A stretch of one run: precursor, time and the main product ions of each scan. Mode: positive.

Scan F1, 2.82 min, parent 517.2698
m/z 103.0399 (9106), m/z 104.0342 (6069), m/z 133.0826 (4167), m/z 134.0928 (4644), m/z 147.0686 (6729),
m/z 155.0541 (5181), m/z 175.0964 (5239), m/z 177.0964 (4822), m/z 177.1171 (7856), m/z 191.0899 (4106),
m/z 215.1416 (4226), m/z 219.1152 (4346), m/z 234.0127 (3630), m/z 235.1425 (5952), m/z 244.0943 (5537),
m/z 251.1027 (4106), m/z 257.1354 (4822), m/z 265.1605 (5356), m/z 270.0660 (3630), m/z 323.1538 (3870),
m/z 323.1961 (4285), m/z 338.8596 (4226), m/z 409.0222 (3691), m/z 465.2613 (4226), m/z 495.2191 (3452),
m/z 503.3046 (10000), m/z 514.3110 (5000), m/z 517.2670 (9819)

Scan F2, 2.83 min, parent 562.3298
m/z 89.0523 (7356), m/z 103.0428 (6060), m/z 147.0627 (3412), m/z 175.1097 (5058), m/z 180.0938 (6527),
m/z 183.1500 (3587), m/z 209.1277 (4530), m/z 215.1307 (4119), m/z 283.1919 (4294), m/z 300.0754 (5175),
m/z 369.1179 (3001), m/z 371.2392 (2824), m/z 420.0107 (1529), m/z 459.3139 (5823), m/z 472.9451 (1588),
m/z 483.2302 (2529), m/z 511.1334 (2176), m/z 514.3622 (5823), m/z 517.2827 (2882), m/z 518.2955 (3117),
m/z 523.0656 (3117), m/z 545.3462 (2706), m/z 559.2370 (1470), m/z 559.2972 (10000)

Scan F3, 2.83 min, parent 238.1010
m/z 120.0795 (7368), m/z 121.0830 (1229), m/z 166.0898 (504), m/z 167.0853 (1853), m/z 192.1010 (10000),
m/z 220.0593 (688), m/z 220.0923 (715), m/z 222.1919 (963)

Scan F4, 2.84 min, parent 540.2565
m/z 129.1007 (3565), m/z 152.0875 (3783), m/z 173.0788 (3135), m/z 183.1508 (5620), m/z 223.0613 (1891),
m/z 227.0894 (2648), m/z 230.1129 (4215), m/z 249.0934 (2972), m/z 285.1596 (4215), m/z 301.1227 (2594),
m/z 317.1386 (3026), m/z 326.8817 (3727), m/z 333.1246 (2594), m/z 347.2465 (3565), m/z 362.0044 (3135),
m/z 380.0441 (2162), m/z 393.7806 (3674), m/z 398.1758 (2810), m/z 410.0405 (3892), m/z 418.9616 (3621),
m/z 481.2573 (10000), m/z 486.4811 (5567), m/z 489.4884 (3404), m/z 503.9557 (3513), m/z 521.1207 (2162),
m/z 521.9730 (2917), m/z 525.2478 (3297), m/z 537.3477 (1783)

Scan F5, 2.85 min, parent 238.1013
m/z 120.0810 (4221), m/z 121.0853 (657), m/z 137.1369 (404), m/z 166.0875 (1219), m/z 167.0195 (397),
m/z 167.0887 (650), m/z 192.1022 (10000), m/z 193.1083 (380), m/z 220.0971 (738), m/z 221.1037 (464)

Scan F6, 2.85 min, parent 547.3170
m/z 89.0575 (3405), m/z 91.0718 (2586), m/z 103.0404 (1980), m/z 131.0773 (1498), m/z 133.0854 (10000),
m/z 177.1098 (5145), m/z 178.1116 (2320), m/z 203.1318 (1787), m/z 228.1351 (2634), m/z 235.1232 (2368),
m/z 238.9591 (2077), m/z 293.2115 (2948), m/z 294.1892 (1980), m/z 306.2034 (3598), m/z 316.0485 (2222),
m/z 327.1776 (2077), m/z 334.9954 (2392), m/z 338.2118 (1908), m/z 358.1698 (1980), m/z 415.2521 (2296),
m/z 417.9457 (2125), m/z 424.1480 (1570), m/z 437.0372 (1545), m/z 441.2722 (1980), m/z 459.8333 (2296),
m/z 483.2943 (1521), m/z 485.2599 (2077), m/z 503.3078 (3574)

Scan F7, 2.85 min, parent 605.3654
m/z 133.0869 (500), m/z 174.1089 (746), m/z 204.0349 (649), m/z 218.1392 (1160), m/z 228.1186 (476),
m/z 262.1076 (511), m/z 262.1646 (2881), m/z 306.1887 (3083), m/z 307.2106 (729), m/z 308.2000 (729),
m/z 322.1982 (494), m/z 349.2059 (453), m/z 350.2189 (1786), m/z 352.2627 (568), m/z 368.9772 (505),
m/z 394.2460 (2445), m/z 395.2469 (505), m/z 430.9922 (465), m/z 438.2744 (1882), m/z 482.2918 (976),
m/z 483.2896 (551), m/z 526.3165 (568), m/z 527.3310 (671), m/z 587.3348 (620), m/z 588.3559 (10000),
m/z 589.3570 (1074), m/z 590.3748 (930), m/z 591.3948 (517)

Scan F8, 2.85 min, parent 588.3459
m/z 178.9838 (1823), m/z 189.0364 (2709), m/z 218.1364 (6034), m/z 262.1637 (9409), m/z 299.1849 (2360),
m/z 304.1051 (1689), m/z 306.1906 (10000), m/z 308.2032 (2092), m/z 325.1074 (2306), m/z 325.2438 (2414),
m/z 350.2219 (9624), m/z 351.2553 (1957), m/z 365.1371 (2332), m/z 383.2186 (1984), m/z 394.2417 (9279),
m/z 438.2676 (6435), m/z 439.2814 (1770), m/z 440.2857 (1823), m/z 479.2430 (1850), m/z 482.3396 (1743),
m/z 491.1455 (1823), m/z 526.3232 (1635), m/z 527.3474 (1770), m/z 547.3432 (1930), m/z 555.3393 (1877),
m/z 585.2891 (1582), m/z 585.3149 (1796), m/z 586.3220 (3593)

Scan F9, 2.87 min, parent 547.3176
m/z 89.0592 (6512), m/z 133.0847 (10000), m/z 134.0859 (1334), m/z 157.0870 (962), m/z 175.0974 (1421),
m/z 177.1133 (6613), m/z 178.1110 (1552), m/z 183.1193 (776), m/z 221.1408 (2273), m/z 247.1215 (831),
m/z 263.1463 (776), m/z 265.1672 (2798), m/z 274.1139 (831), m/z 295.1956 (765), m/z 309.1914 (1245),
m/z 338.2116 (831), m/z 360.2381 (984), m/z 397.2458 (1126), m/z 398.2448 (1027), m/z 434.6703 (842),
m/z 441.2783 (1606), m/z 459.2880 (1912), m/z 485.2934 (1104), m/z 503.2972 (1355), m/z 504.3142 (754),
m/z 527.4916 (754), m/z 528.3068 (1016), m/z 531.3029 (1585)

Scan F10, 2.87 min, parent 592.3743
m/z 89.0582 (3338), m/z 133.0876 (3005), m/z 177.1109 (2830), m/z 221.1382 (2319), m/z 248.1479 (1335),
m/z 265.1797 (1564), m/z 283.1682 (1370), m/z 306.1842 (1704), m/z 316.9394 (1107), m/z 322.1546 (1546),
m/z 352.2130 (1915), m/z 353.2267 (1090), m/z 354.2301 (1441), m/z 359.0921 (1669), m/z 386.2209 (1846),
m/z 398.2611 (1564), m/z 398.9453 (1687), m/z 407.1276 (1581), m/z 469.2335 (1230), m/z 487.3270 (1213),
m/z 540.6116 (1652), m/z 547.3308 (10000), m/z 548.3338 (4728), m/z 549.3354 (1810), m/z 553.2874 (1687),
m/z 574.3472 (2390), m/z 590.3677 (1967), m/z 590.3972 (2284)

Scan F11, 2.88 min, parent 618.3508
m/z 134.0881 (2533), m/z 177.1040 (2093), m/z 188.1552 (2065), m/z 199.1188 (3140), m/z 220.1513 (2010),
m/z 245.0282 (2588), m/z 248.1431 (3222), m/z 274.9272 (2038), m/z 292.1776 (5866), m/z 293.1728 (3471),
m/z 294.1806 (2505), m/z 307.1813 (3331), m/z 307.9488 (2203), m/z 336.2004 (7574), m/z 337.2069 (2065),
m/z 380.2245 (6527), m/z 381.2265 (2505), m/z 393.9721 (2286), m/z 394.2354 (2258), m/z 424.2516 (10000),
m/z 468.2881 (2038), m/z 475.9895 (2533), m/z 502.0868 (2010), m/z 512.2927 (2230), m/z 547.3582 (1955),
m/z 558.3252 (2616), m/z 602.3325 (2010), m/z 616.6613 (2451)

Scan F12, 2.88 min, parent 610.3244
m/z 120.0795 (5000), m/z 136.0763 (5827), m/z 164.9192 (3765), m/z 195.1202 (1941), m/z 201.1175 (6355),
m/z 215.1377 (5528), m/z 236.1285 (3941), m/z 245.0179 (10000), m/z 262.1349 (4589), m/z 265.1258 (5296),
m/z 306.9488 (3119), m/z 312.1985 (3471), m/z 349.1734 (2353), m/z 356.9637 (2589), m/z 359.2487 (4648),
m/z 420.2426 (3295), m/z 527.2748 (6590), m/z 531.9628 (2529), m/z 537.1509 (3647), m/z 553.4979 (2884),
m/z 565.8868 (2589), m/z 586.2477 (3765), m/z 591.3087 (3765), m/z 592.3598 (3882), m/z 607.3028 (4413),
m/z 607.3726 (6531), m/z 608.3102 (3765), m/z 608.4163 (2884)

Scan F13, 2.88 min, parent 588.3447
m/z 111.0776 (4453), m/z 160.0938 (2773), m/z 246.0242 (3486), m/z 256.1245 (2732), m/z 262.1675 (3486),
m/z 296.9631 (3909), m/z 302.9884 (3613), m/z 306.1885 (7773), m/z 318.0876 (2856), m/z 326.2119 (2437),
m/z 350.2098 (4873), m/z 350.2389 (2898), m/z 374.9457 (4285), m/z 377.1873 (3613), m/z 394.2401 (3740),
m/z 434.8836 (3992), m/z 436.2572 (4958), m/z 484.2914 (3362), m/z 503.0155 (2395), m/z 535.0533 (2437),
m/z 546.3469 (3066), m/z 547.3423 (3110), m/z 553.1628 (2773), m/z 571.3372 (2395), m/z 574.3378 (3530),
m/z 585.2897 (10000), m/z 585.4875 (4453), m/z 586.2825 (7271)

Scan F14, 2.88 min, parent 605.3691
m/z 87.0412 (4314), m/z 133.0831 (3364), m/z 173.0953 (3745), m/z 219.1415 (4265), m/z 262.1764 (5117),
m/z 292.1694 (5117), m/z 295.2014 (2891), m/z 306.1833 (4597), m/z 321.1526 (2986), m/z 350.2225 (3601),
m/z 351.2112 (2322), m/z 354.1126 (2465), m/z 394.2195 (2654), m/z 394.2484 (3176), m/z 395.2500 (3650),
m/z 403.1389 (3032), m/z 425.2614 (2275), m/z 438.2669 (9526), m/z 483.3117 (4314), m/z 498.1467 (2939),
m/z 499.0864 (2369), m/z 519.2962 (3601), m/z 538.2137 (4075), m/z 563.9456 (3032), m/z 569.3027 (2607),
m/z 572.2711 (4551), m/z 588.3533 (10000), m/z 589.3556 (8628)

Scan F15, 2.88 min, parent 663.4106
m/z 177.1077 (1248), m/z 228.1523 (933), m/z 245.0679 (1113), m/z 248.1465 (3323), m/z 289.1703 (1038),
m/z 290.1603 (977), m/z 292.1758 (2256), m/z 302.9808 (1053), m/z 367.0231 (1143), m/z 370.0478 (1278),
m/z 380.2230 (4060), m/z 381.2335 (1128), m/z 425.0310 (1534), m/z 426.2707 (947), m/z 468.2620 (1368),
m/z 507.2567 (1068), m/z 526.2612 (1128), m/z 552.9663 (977), m/z 590.3771 (2993), m/z 602.7789 (1383),
m/z 618.3636 (10000), m/z 618.4282 (1128), m/z 619.3612 (3804), m/z 620.3624 (2106), m/z 622.0311 (6060),
m/z 646.3953 (1444), m/z 648.3867 (1444), m/z 649.3741 (1338)

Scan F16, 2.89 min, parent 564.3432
m/z 79.0509 (388), m/z 89.0583 (461), m/z 90.0591 (402), m/z 103.0358 (468), m/z 133.0856 (1753),
m/z 134.0511 (326), m/z 147.0647 (322), m/z 175.1016 (534), m/z 177.1121 (922), m/z 178.1150 (519),
m/z 208.1152 (468), m/z 221.1143 (326), m/z 221.1428 (600), m/z 265.1594 (604), m/z 283.0804 (315),
m/z 285.1927 (414), m/z 309.1913 (377), m/z 309.8733 (318), m/z 353.2143 (362), m/z 459.2747 (399),
m/z 485.7500 (406), m/z 532.9484 (421), m/z 546.3515 (388), m/z 547.3335 (10000), m/z 547.5118 (326),
m/z 548.3331 (3420), m/z 549.3282 (446), m/z 561.3064 (446)

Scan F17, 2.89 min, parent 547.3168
m/z 89.0588 (6122), m/z 126.0939 (2977), m/z 131.0659 (2876), m/z 133.0846 (8762), m/z 134.0926 (4549),
m/z 158.0899 (2542), m/z 175.0456 (2943), m/z 177.1130 (10000), m/z 206.1348 (2408), m/z 265.0076 (2709),
m/z 265.1762 (2475), m/z 266.1692 (2241), m/z 287.1974 (2308), m/z 292.1920 (2642), m/z 300.1253 (2943),
m/z 309.1932 (2810), m/z 350.2237 (2642), m/z 353.2130 (2342), m/z 366.1718 (3110), m/z 371.2340 (2375),
m/z 424.2559 (2342), m/z 453.2362 (3346), m/z 471.1318 (3012), m/z 527.4919 (2475), m/z 531.3027 (3578),
m/z 537.7601 (3445), m/z 541.9077 (3846), m/z 544.9956 (2475)

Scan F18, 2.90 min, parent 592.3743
m/z 134.0946 (5980), m/z 170.1134 (1789), m/z 173.1271 (5422), m/z 178.1116 (3967), m/z 200.0848 (1229),
m/z 225.1282 (2794), m/z 285.0707 (2794), m/z 323.1711 (3577), m/z 336.0524 (4692), m/z 355.1245 (3241),
m/z 386.9496 (3967), m/z 390.1790 (2625), m/z 394.7220 (4081), m/z 417.1578 (3353), m/z 487.9242 (2291),
m/z 502.3366 (4973), m/z 544.4742 (1900), m/z 547.3295 (10000), m/z 574.3363 (10000), m/z 575.3951 (2403),
m/z 577.1796 (4358), m/z 590.0803 (4472), m/z 590.2913 (3967)

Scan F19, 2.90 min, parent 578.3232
m/z 87.0418 (1688), m/z 89.0574 (1375), m/z 103.0390 (4692), m/z 104.0414 (1704), m/z 121.0849 (1285),
m/z 133.0826 (2076), m/z 147.0634 (1031), m/z 176.1269 (1091), m/z 177.1121 (1225), m/z 191.0849 (1121),
m/z 191.1011 (1315), m/z 235.1154 (1136), m/z 249.1145 (1285), m/z 250.1767 (971), m/z 309.1679 (1061),
m/z 349.1876 (1300), m/z 353.2134 (1420), m/z 411.2276 (1016), m/z 468.1335 (1076), m/z 473.2807 (1046),
m/z 481.9754 (1614), m/z 506.2785 (1076), m/z 531.3049 (1001), m/z 533.3104 (941), m/z 561.3075 (10000),
m/z 562.3031 (3273), m/z 576.2358 (1405), m/z 576.2698 (971)

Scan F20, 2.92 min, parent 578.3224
m/z 103.0421 (4836), m/z 133.0900 (2020), m/z 157.0614 (1902), m/z 170.0913 (1855), m/z 177.1148 (1291),
m/z 185.1397 (1550), m/z 235.0785 (1925), m/z 235.1207 (6318), m/z 237.1334 (3029), m/z 245.0217 (4061),
m/z 275.1982 (1808), m/z 297.1541 (1432), m/z 297.1997 (2654), m/z 302.1126 (1386), m/z 342.9883 (1596),
m/z 370.2489 (1644), m/z 372.1855 (1526), m/z 381.2203 (1808), m/z 397.2068 (1855), m/z 404.8674 (1996),
m/z 437.1667 (1456), m/z 469.2780 (2066), m/z 486.9101 (1362), m/z 513.0466 (1268), m/z 543.3066 (2112),
m/z 561.3187 (10000), m/z 562.3020 (2936), m/z 562.6011 (1714)

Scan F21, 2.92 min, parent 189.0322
m/z 110.9569 (1617), m/z 133.0148 (1248), m/z 144.0563 (1208), m/z 149.0446 (10000), m/z 151.0264 (994),
m/z 167.0336 (1111), m/z 167.0529 (4502), m/z 169.0223 (468), m/z 171.1033 (1462), m/z 172.0383 (5068)

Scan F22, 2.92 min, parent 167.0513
m/z 84.9581 (654), m/z 128.9859 (844), m/z 143.9970 (928), m/z 149.0446 (10000), m/z 149.0759 (823),
m/z 149.1029 (791), m/z 150.0474 (1245), m/z 151.0276 (1034), m/z 151.0922 (801), m/z 167.0535 (8828)

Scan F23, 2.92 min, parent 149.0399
m/z 91.0499 (5167), m/z 115.0022 (1424), m/z 121.9660 (1985), m/z 132.9839 (2060), m/z 133.0126 (10000)

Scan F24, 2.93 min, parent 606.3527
m/z 89.0592 (1503), m/z 133.0860 (2844), m/z 177.1089 (2367), m/z 198.0761 (603), m/z 267.1846 (666),
m/z 283.1725 (639), m/z 350.2206 (648), m/z 351.0658 (603), m/z 353.2129 (882), m/z 371.2427 (792),
m/z 448.5154 (639), m/z 459.2701 (792), m/z 503.2830 (765), m/z 504.3076 (540), m/z 523.1415 (855),
m/z 528.3029 (693), m/z 555.1533 (810), m/z 581.9520 (765), m/z 586.3378 (594), m/z 587.3089 (702),
m/z 588.3799 (540), m/z 591.2682 (576), m/z 591.3565 (10000), m/z 591.6292 (693), m/z 592.3976 (558),
m/z 593.3661 (711), m/z 604.3514 (1242), m/z 606.3539 (1197)

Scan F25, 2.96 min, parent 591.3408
m/z 89.0586 (7236), m/z 103.0399 (2834), m/z 133.0924 (2977), m/z 134.0908 (1880), m/z 156.0738 (2143),
m/z 175.0995 (3548), m/z 177.1104 (10000), m/z 201.1208 (1977), m/z 219.1245 (1762), m/z 221.1543 (2048),
m/z 228.1176 (2120), m/z 265.1804 (1714), m/z 266.1757 (2000), m/z 300.8421 (1690), m/z 309.1982 (3452),
m/z 310.1875 (1738), m/z 329.2156 (1834), m/z 338.2252 (2191), m/z 353.2242 (4525), m/z 371.2291 (3095),
m/z 398.2431 (1762), m/z 443.7452 (1667), m/z 450.8349 (1977), m/z 452.7194 (1714), m/z 454.1257 (1714),
m/z 486.2980 (1643), m/z 547.3312 (1929), m/z 575.3306 (1690)

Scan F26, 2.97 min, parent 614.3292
m/z 130.0482 (9250), m/z 151.0944 (10000), m/z 187.1445 (7567), m/z 235.0166 (4858), m/z 304.1033 (5513),
m/z 305.9283 (7567), m/z 322.9391 (3084), m/z 323.2189 (5419), m/z 337.2053 (6821), m/z 354.2121 (7757),
m/z 360.9580 (5980), m/z 368.2223 (9345), m/z 398.2399 (4767), m/z 477.0275 (4858), m/z 483.1560 (3926),
m/z 486.2765 (4206), m/z 488.1705 (6730), m/z 508.2813 (6821), m/z 519.7224 (4392), m/z 521.9612 (6169),
m/z 571.8284 (4392), m/z 580.2341 (4111), m/z 592.7096 (4487), m/z 596.2614 (4017), m/z 598.0013 (4858),
m/z 611.3751 (6916), m/z 612.7711 (5794)

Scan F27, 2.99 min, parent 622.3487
m/z 103.0406 (4551), m/z 133.0834 (2980), m/z 147.0635 (2563), m/z 159.0775 (2333), m/z 177.1139 (3325),
m/z 232.9147 (1847), m/z 235.1127 (1825), m/z 251.1880 (2241), m/z 296.0437 (1871), m/z 301.1577 (1825),
m/z 329.9598 (1640), m/z 350.2058 (1755), m/z 352.2216 (2311), m/z 371.1414 (1732), m/z 392.0035 (2148),
m/z 407.0511 (1594), m/z 434.7485 (2148), m/z 451.0552 (2217), m/z 470.3193 (1825), m/z 499.2840 (1663),
m/z 501.5707 (1847), m/z 526.1737 (1686), m/z 559.0261 (2773), m/z 575.3376 (2032), m/z 596.7966 (1847),
m/z 605.3303 (10000), m/z 606.3287 (5036), m/z 620.3826 (3233)

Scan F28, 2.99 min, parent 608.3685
m/z 89.0659 (2444), m/z 103.0363 (2444), m/z 120.0805 (2520), m/z 133.0838 (10000), m/z 161.1192 (3445),
m/z 177.1156 (5776), m/z 186.1245 (2520), m/z 191.0884 (4111), m/z 221.1333 (3630), m/z 235.1242 (3037),
m/z 243.1053 (2111), m/z 256.1516 (3555), m/z 271.1630 (3889), m/z 293.1610 (3594), m/z 317.1943 (2371),
m/z 361.1935 (2852), m/z 371.2318 (3074), m/z 378.2151 (3074), m/z 390.8587 (2222), m/z 470.2419 (2482),
m/z 475.1792 (1926), m/z 503.3070 (2407), m/z 536.2972 (3259), m/z 556.1888 (2520), m/z 591.3593 (7778),
m/z 592.3547 (2111), m/z 605.3517 (6631), m/z 606.3215 (3147)

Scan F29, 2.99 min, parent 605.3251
m/z 103.0432 (6299), m/z 116.0708 (3483), m/z 133.1791 (4521), m/z 142.9396 (5779), m/z 147.0603 (5632),
m/z 189.1227 (3333), m/z 210.1308 (7261), m/z 213.1146 (3557), m/z 241.0749 (5559), m/z 252.8917 (4965),
m/z 265.1727 (4891), m/z 280.1454 (5632), m/z 283.1179 (3780), m/z 319.1615 (4741), m/z 321.1136 (5185),
m/z 378.9926 (4001), m/z 412.2329 (8372), m/z 436.8753 (9413), m/z 441.2841 (4521), m/z 441.9135 (3630),
m/z 453.1129 (5112), m/z 499.0543 (4224), m/z 508.0268 (3333), m/z 529.2508 (5482), m/z 559.1603 (6890),
m/z 564.2666 (4444), m/z 590.2727 (4595), m/z 591.3849 (10000)

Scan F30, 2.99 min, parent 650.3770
m/z 88.0453 (4459), m/z 121.0646 (2941), m/z 133.0831 (3723), m/z 134.0864 (3626), m/z 177.1082 (6322),
m/z 193.1290 (3723), m/z 231.0736 (3921), m/z 244.0823 (3480), m/z 244.1304 (2745), m/z 257.0727 (3333),
m/z 306.1637 (3185), m/z 308.7879 (2892), m/z 315.2068 (2304), m/z 333.1902 (3430), m/z 353.2093 (1715),
m/z 395.2500 (3234), m/z 440.0974 (1960), m/z 460.9919 (1960), m/z 468.1505 (2353), m/z 486.0383 (3577),
m/z 529.2372 (1912), m/z 617.3579 (4167), m/z 632.3735 (10000), m/z 635.3964 (1715), m/z 644.0812 (3626),
m/z 646.3185 (3333), m/z 647.9460 (5344), m/z 648.7830 (1862)

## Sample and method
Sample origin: Homo sapiens
MS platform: maXis
Preparation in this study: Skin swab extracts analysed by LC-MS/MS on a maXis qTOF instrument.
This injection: material: skin swab extract
Project: skin swabs
